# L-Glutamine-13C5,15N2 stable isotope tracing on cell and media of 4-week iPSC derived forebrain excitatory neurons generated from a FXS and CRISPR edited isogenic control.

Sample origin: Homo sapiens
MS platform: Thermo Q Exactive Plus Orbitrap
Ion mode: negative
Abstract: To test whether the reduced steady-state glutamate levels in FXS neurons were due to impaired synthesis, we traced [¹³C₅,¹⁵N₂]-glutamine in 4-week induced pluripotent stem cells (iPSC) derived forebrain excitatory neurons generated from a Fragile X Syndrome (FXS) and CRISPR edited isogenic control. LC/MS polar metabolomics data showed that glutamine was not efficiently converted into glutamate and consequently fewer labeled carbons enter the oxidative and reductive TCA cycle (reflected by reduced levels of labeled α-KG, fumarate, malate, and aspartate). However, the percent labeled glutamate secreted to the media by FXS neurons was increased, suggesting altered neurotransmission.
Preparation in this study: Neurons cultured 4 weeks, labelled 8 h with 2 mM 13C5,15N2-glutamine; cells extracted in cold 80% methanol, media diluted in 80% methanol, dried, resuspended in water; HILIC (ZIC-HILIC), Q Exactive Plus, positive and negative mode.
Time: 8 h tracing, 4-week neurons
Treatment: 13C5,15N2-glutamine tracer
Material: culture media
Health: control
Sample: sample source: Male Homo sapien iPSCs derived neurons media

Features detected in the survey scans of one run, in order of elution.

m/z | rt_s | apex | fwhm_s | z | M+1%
158.943 | 828 | 1.5e5 | 84 | - | -
94.003 | 828 | 1.1e5 | 15 | - | -
91.029 | 829 | 7.2e5 | 9 | - | -
136.051 | 829 | 4.5e5 | 7 | - | -
156.942 | 829 | 8.9e4 | 83 | - | -
160.062 | 829 | 7.4e4 | 26 | - | -
93.000 | 833 | 8.4e4 | 80 | - | -
118.050 | 835 | 1.3e5 | 83 | - | -
114.018 | 838 | 1.6e5 | 10 | - | -
136.051 | 839 | 5.3e5 | 9 | - | -
117.020 | 841 | 7.4e4 | 7 | - | -
122.966 | 842 | 1.2e5 | 81 | - | -
180.957 | 845 | 1.8e5 | 115 | - | -
125.023 | 851 | 8.5e4 | 80 | - | -
254.069 | 854 | 8.1e4 | 4 | - | -
279.111 | 854 | 7.5e4 | 4 | - | -
143.035 | 855 | 5.5e5 | 16 | - | -
162.030 | 855 | 5.4e5 | 14 | - | -
76.003 | 855 | 4.9e5 | 10 | - | -
104.024 | 855 | 4.7e5 | 10 | - | -
79.029 | 855 | 4.5e5 | 16 | - | -
148.062 | 855 | 4.2e5 | 16 | - | -
123.030 | 855 | 4.2e5 | 16 | - | -
126.030 | 855 | 4.1e5 | 16 | - | -
84.019 | 855 | 3.7e5 | 7 | - | -
168.041 | 855 | 3.6e5 | 16 | - | -
182.056 | 855 | 3.5e5 | 16 | - | -
84.027 | 855 | 2.9e5 | 7 | - | -
124.014 | 855 | 2.9e5 | 9 | - | -
135.038 | 855 | 2.6e5 | 16 | - | -
186.067 | 855 | 2.4e5 | 16 | - | -
186.041 | 855 | 2.4e5 | 16 | - | -
121.003 | 855 | 2.3e5 | 16 | - | -
181.051 | 855 | 2.3e5 | 12 | - | -
242.068 | 855 | 2.2e5 | 14 | - | -
209.067 | 855 | 2.2e5 | 16 | - | -
192.041 | 855 | 2.0e5 | 14 | - | -
152.082 | 855 | 1.9e5 | 10 | - | -
162.041 | 855 | 1.9e5 | 6 | - | -
112.003 | 855 | 1.9e5 | 6 | - | -
268.096 | 855 | 1.8e5 | 16 | - | -
190.081 | 855 | 1.7e5 | 14 | - | -
245.079 | 855 | 1.6e5 | 14 | - | -
214.109 | 855 | 1.5e5 | 16 | - | -
189.089 | 855 | 1.5e5 | 14 | - | -
174.049 | 855 | 1.5e5 | 6 | - | -
179.093 | 855 | 1.4e5 | 14 | - | -
203.068 | 855 | 1.4e5 | 14 | - | -
101.034 | 855 | 1.4e5 | 6 | - | -
203.076 | 855 | 1.3e5 | 7 | - | -
124.059 | 855 | 1.3e5 | 13 | - | -
243.064 | 855 | 1.2e5 | 6 | - | -
178.081 | 855 | 1.2e5 | 7 | - | -
245.105 | 855 | 1.1e5 | 6 | - | -
227.057 | 855 | 8.8e4 | 4 | - | -
193.072 | 857 | 7.3e5 | 16 | - | -
156.056 | 857 | 7.3e5 | 16 | - | -
196.062 | 857 | 7.3e5 | 16 | - | -
176.046 | 857 | 6.9e5 | 16 | - | -
160.062 | 857 | 6.9e5 | 16 | - | -
132.019 | 857 | 6.7e5 | 16 | - | -
200.094 | 857 | 6.6e5 | 16 | - | -
174.078 | 857 | 6.6e5 | 16 | - | -
159.030 | 857 | 6.6e5 | 16 | - | -
199.062 | 857 | 6.4e5 | 16 | - | -
135.067 | 857 | 6.3e5 | 16 | - | -
204.089 | 857 | 6.3e5 | 16 | - | -
213.089 | 857 | 6.1e5 | 16 | - | -
217.073 | 857 | 6.1e5 | 14 | - | -
169.051 | 857 | 6.0e5 | 16 | - | -
225.089 | 857 | 6.0e5 | 16 | - | -
155.035 | 857 | 5.9e5 | 16 | - | -
149.035 | 857 | 5.9e5 | 16 | - | -
137.046 | 857 | 5.8e5 | 16 | - | -
185.046 | 857 | 5.6e5 | 16 | - | -
255.100 | 857 | 5.6e5 | 14 | - | -
118.004 | 857 | 5.6e5 | 16 | - | -
190.062 | 857 | 5.3e5 | 16 | - | -
232.084 | 857 | 5.3e5 | 14 | - | -
226.073 | 857 | 5.3e5 | 16 | - | -
176.082 | 857 | 5.2e5 | 16 | - | -
243.100 | 857 | 4.8e5 | 16 | - | -
147.055 | 857 | 4.7e5 | 16 | - | -
244.084 | 857 | 4.5e5 | 14 | - | -
230.105 | 857 | 4.5e5 | 16 | - | -
154.061 | 857 | 4.5e5 | 16 | - | -
218.068 | 857 | 4.5e5 | 16 | - | -
192.077 | 857 | 4.3e5 | 16 | - | -
240.089 | 857 | 4.3e5 | 16 | 1 | 14
189.041 | 857 | 4.2e5 | 16 | - | -
237.089 | 857 | 4.1e5 | 14 | - | -
182.046 | 857 | 4.1e5 | 16 | - | -
220.084 | 857 | 4.0e5 | 4 | - | -
242.105 | 857 | 3.9e5 | 16 | - | -
153.030 | 857 | 3.9e5 | 16 | - | -
267.100 | 857 | 3.9e5 | 11 | - | -
134.046 | 857 | 3.6e5 | 19 | - | -
246.100 | 857 | 3.5e5 | 16 | - | -
109.003 | 857 | 3.4e5 | 16 | - | -
231.089 | 857 | 3.4e5 | 11 | - | -
